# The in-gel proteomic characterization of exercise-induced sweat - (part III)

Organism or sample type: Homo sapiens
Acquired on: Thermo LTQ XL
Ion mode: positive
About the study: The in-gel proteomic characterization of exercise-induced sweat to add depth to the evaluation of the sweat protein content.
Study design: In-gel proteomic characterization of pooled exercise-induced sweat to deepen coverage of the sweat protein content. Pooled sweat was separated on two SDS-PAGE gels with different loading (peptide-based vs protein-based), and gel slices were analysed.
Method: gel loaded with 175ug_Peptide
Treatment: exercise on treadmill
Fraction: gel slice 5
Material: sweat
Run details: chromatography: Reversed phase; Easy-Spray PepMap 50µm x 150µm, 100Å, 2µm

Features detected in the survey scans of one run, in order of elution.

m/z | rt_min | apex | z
431.086 | 63.27 | 1.1e3 | -
376.845 | 63.37 | 1.0e3 | -
384.787 | 63.50 | 1.3e3 | -
376.823 | 63.50 | 5.8e2 | -
412.793 | 63.52 | 1.3e3 | -
351.845 | 63.52 | 7.0e2 | -
628.720 | 63.58 | 9.3e2 | -
682.888 | 63.58 | 8.5e2 | -
432.803 | 63.64 | 1.1e3 | -
388.796 | 63.64 | 9.1e2 | -
401.789 | 63.66 | 1.5e3 | -
359.789 | 63.69 | 1.3e3 | -
372.863 | 63.69 | 8.2e2 | -
434.764 | 63.87 | 8.1e2 | -
394.795 | 63.87 | 7.5e2 | -
